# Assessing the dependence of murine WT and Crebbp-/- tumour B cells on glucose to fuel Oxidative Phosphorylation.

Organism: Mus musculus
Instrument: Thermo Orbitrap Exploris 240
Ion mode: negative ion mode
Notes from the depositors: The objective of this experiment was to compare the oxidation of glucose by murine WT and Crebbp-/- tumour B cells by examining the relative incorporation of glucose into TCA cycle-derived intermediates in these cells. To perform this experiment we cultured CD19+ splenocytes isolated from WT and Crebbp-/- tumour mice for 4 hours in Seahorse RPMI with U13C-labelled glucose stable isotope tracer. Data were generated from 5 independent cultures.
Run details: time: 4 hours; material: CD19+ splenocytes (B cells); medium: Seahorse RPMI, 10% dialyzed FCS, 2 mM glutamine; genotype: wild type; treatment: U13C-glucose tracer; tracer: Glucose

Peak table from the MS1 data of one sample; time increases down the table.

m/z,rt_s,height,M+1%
195.906,1038,2.3e5,-
272.883,1038,1.0e5,-
192.911,1038,6.5e4,-
162.960,1041,1.5e5,-
74.025,1042,1.3e5,-
73.030,1044,3.7e5,-
336.868,1044,3.5e4,-
96.970,1045,4.4e5,-
94.993,1046,4.6e5,-
169.098,1048,5.0e5,-
272.883,1049,5.4e4,-
80.965,1051,6.8e5,-
117.929,1051,1.0e5,-
354.878,1051,7.0e4,-
114.934,1051,4.5e4,-
162.960,1052,1.3e5,-
117.929,1055,8.2e4,-
169.098,1056,4.9e5,-
447.996,1056,3.3e4,-
165.058,1058,6.2e4,18
80.965,1060,6.9e5,-
91.022,1062,5.0e5,-
169.098,1063,5.2e5,-
94.993,1067,4.5e5,-
96.970,1067,4.2e5,-
90.971,1067,3.2e5,-
191.020,1067,6.5e4,-
116.929,1069,6.6e5,-
117.929,1069,7.8e4,-
74.025,1075,1.3e5,-
80.965,1077,7.0e5,-
169.098,1079,5.4e5,-
94.993,1079,4.6e5,-
91.022,1080,5.1e5,-
250.948,1081,2.3e5,-
94.993,1084,4.5e5,-
73.030,1085,3.7e5,-
74.025,1086,1.3e5,-
80.965,1087,6.6e5,-
169.098,1088,5.6e5,-
80.965,1090,6.6e5,-
96.970,1093,4.4e5,-
90.971,1093,3.2e5,-
580.258,1093,6.5e4,-
94.993,1095,4.6e5,-
195.906,1095,1.1e5,-
192.911,1095,3.5e4,-
80.965,1097,6.9e5,-
169.098,1097,5.6e5,-
165.058,1097,5.7e4,-
162.960,1098,1.1e5,-
272.883,1099,5.1e4,-
90.971,1101,3.3e5,-
74.025,1101,1.1e5,-
74.025,1103,1.3e5,-
154.960,1108,5.9e4,-
91.022,1110,4.5e5,-
73.030,1110,3.8e5,-
168.961,1113,4.0e4,-
162.960,1114,9.6e4,-
96.960,1114,3.8e4,-
91.022,1118,4.6e5,-
332.896,1119,4.6e4,-
74.025,1119,1.2e5,-
90.971,1120,3.3e5,-
96.970,1122,4.0e5,-
328.925,1123,1.7e5,-
162.960,1123,1.0e5,-
74.025,1128,1.2e5,-
165.058,1128,5.9e4,-
162.960,1128,9.6e4,-
169.098,1129,5.7e5,-
91.022,1129,4.8e5,-
169.098,1134,6.0e5,-
91.022,1134,4.5e5,-
162.960,1134,9.7e4,-
114.952,1134,3.4e4,-
195.906,1136,1.4e5,-
123.946,1136,1.4e5,-
117.929,1136,1.0e5,-
272.883,1136,6.4e4,-
114.934,1136,5.4e4,-
74.994,1138,6.2e4,-
170.102,1140,6.6e4,-
268.071,1140,3.6e4,-
90.971,1141,3.4e5,-
117.929,1141,1.3e5,-
91.022,1143,4.8e5,-
240.022,1143,4.6e4,-
266.038,1143,3.8e4,-
162.960,1144,1.4e5,-
165.058,1145,5.8e4,-
186.104,1146,5.2e5,-
170.997,1146,5.0e5,-
195.906,1147,1.6e5,-
473.283,1147,1.4e5,41
106.041,1147,5.9e4,-
192.911,1147,5.4e4,-
137.036,1147,3.9e4,-
162.960,1149,1.8e5,-
305.994,1149,6.6e4,-
281.151,1149,4.3e4,-
155.947,1149,3.2e4,-
371.966,1150,4.0e4,-
406.902,1151,1.2e5,-
244.906,1152,5.1e4,-
294.904,1152,4.7e4,-
206.155,1153,3.4e4,-
140.025,1154,6.1e5,-
235.121,1154,3.1e5,-
165.021,1154,2.3e5,11
221.155,1154,1.9e5,-
117.929,1154,9.7e4,-
190.016,1154,6.0e4,-
114.934,1154,5.4e4,-
111.000,1154,5.3e4,-
141.021,1154,4.2e4,-
480.348,1154,3.3e4,-
91.022,1155,5.2e5,6
355.187,1155,4.7e4,-
411.958,1155,3.9e4,-
162.960,1156,1.9e5,-
226.181,1156,5.9e4,-
334.896,1156,3.6e4,-
395.090,1156,3.5e4,-
154.947,1157,2.6e5,-
312.011,1157,2.2e5,11
173.957,1157,1.5e5,17
444.199,1157,1.1e5,-
292.192,1157,7.4e4,24
141.029,1157,5.7e4,-
336.327,1157,4.4e4,-
286.014,1157,4.2e4,-
233.924,1157,3.7e4,-
307.995,1157,3.5e4,-
136.052,1157,3.3e4,-
170.997,1158,6.3e5,4
290.029,1158,1.3e5,-
377.983,1158,1.1e5,-
308.057,1158,7.3e4,-
361.260,1158,7.0e4,-
236.125,1158,5.4e4,-
327.985,1158,3.7e4,-
91.022,1159,4.9e5,7
272.019,1159,1.4e5,-
189.132,1159,1.2e5,-
235.170,1159,5.9e4,-
204.913,1159,5.8e4,-
90.010,1159,5.1e4,-
421.227,1159,4.1e4,-
73.030,1160,4.3e5,-
205.160,1160,4.2e5,17
232.925,1160,2.2e5,-
392.863,1160,5.2e4,-
527.133,1160,4.2e4,-
417.975,1160,3.9e4,-
174.955,1161,1.1e5,-
206.950,1161,3.2e4,-
160.077,1162,3.5e4,-
167.054,1162,3.4e4,-
73.030,1162,4.0e5,-
118.918,1162,4.4e4,-
183.082,1162,3.7e4,-
165.058,1163,8.0e4,-
194.940,1165,5.2e4,-
107.036,1166,4.6e4,-
165.058,1167,8.6e4,-
235.954,1167,8.1e4,-
208.935,1167,3.2e4,-
73.030,1168,4.1e5,-
106.041,1168,2.1e5,-
83.025,1169,7.2e4,-
398.873,1169,4.4e4,-
411.090,1170,4.2e4,-
436.858,1170,3.4e4,-
313.931,1171,4.1e4,-
157.123,1173,5.8e5,-
186.104,1175,6.1e5,-
186.104,1179,6.7e5,-
260.058,1179,3.8e4,-
116.035,1185,3.2e4,-
167.053,1188,3.5e4,-
106.041,1190,1.5e5,-
176.010,1190,1.2e5,-
126.905,1191,1.0e5,-
165.058,1191,9.0e4,-
280.903,1192,5.3e4,-
141.021,1192,3.4e4,-
149.108,1195,6.9e5,-
312.972,1195,3.7e4,-
202.079,1197,5.8e5,-
358.880,1197,5.9e4,-
76.988,1199,4.6e4,-
272.883,1200,9.2e4,-
165.058,1201,9.4e4,14
337.898,1209,3.9e4,-
106.041,1210,1.5e5,-
83.025,1210,8.2e4,-
257.925,1212,5.1e4,-
469.012,1212,4.0e4,-
166.058,1214,3.5e4,-
166.050,1214,3.3e4,-
82.041,1216,3.8e4,-
275.935,1217,7.8e4,-
165.058,1218,9.3e4,19
336.898,1219,1.6e5,-
116.035,1219,3.4e4,-
258.921,1222,1.8e5,-
164.984,1224,4.7e4,-
277.931,1225,5.9e4,-
73.030,1226,4.6e5,-
340.203,1228,3.4e4,-
106.041,1229,1.4e5,-
116.035,1232,3.8e4,-
440.872,1233,5.1e4,-
243.160,1236,3.2e4,-
76.988,1238,5.7e4,-
141.021,1239,3.5e4,-
379.909,1240,3.9e4,-
335.902,1241,4.5e4,-
259.921,1241,4.0e4,-
166.051,1241,3.4e4,-
302.928,1247,5.2e4,-
278.928,1249,3.6e4,-
436.038,1253,3.4e4,-
166.051,1254,4.1e4,-
165.058,1255,1.0e5,16
242.961,1257,5.6e4,-
76.988,1257,3.2e4,-
116.035,1258,3.5e4,-
106.041,1260,1.2e5,-
380.905,1260,5.9e4,-
73.030,1265,4.7e5,-
166.050,1265,3.7e4,-
165.058,1268,9.5e4,-
166.051,1270,4.5e4,-
76.988,1275,4.9e4,-
165.058,1278,1.0e5,-
166.057,1278,8.4e4,-
166.061,1278,3.4e4,-
106.041,1281,2.5e5,-
107.036,1281,6.0e4,-
313.286,1281,5.9e4,-
82.042,1281,3.6e4,-
73.030,1289,4.7e5,-
165.058,1293,1.0e5,-
141.021,1294,4.0e4,-
81.045,1302,5.4e4,-
165.058,1305,1.1e5,-
167.054,1306,4.4e4,-
165.058,1314,9.8e4,19
106.041,1316,1.6e5,-
135.091,1325,3.8e4,-
165.058,1327,9.6e4,16
166.051,1330,3.2e4,-
165.058,1337,9.2e4,-
116.035,1339,3.2e4,-
149.108,1341,6.4e5,-
166.051,1346,4.0e4,-
76.988,1349,4.0e4,-
149.108,1350,6.3e5,-
106.041,1350,1.6e5,-
73.030,1353,4.9e5,-
106.041,1357,1.3e5,-
73.030,1360,4.8e5,-
165.058,1361,1.1e5,-
106.041,1365,4.3e5,-
83.025,1365,1.3e5,-
91.030,1365,7.1e4,-
92.025,1365,3.6e4,-
111.056,1365,3.6e4,-
76.988,1369,6.1e4,-
73.030,1373,4.5e5,-
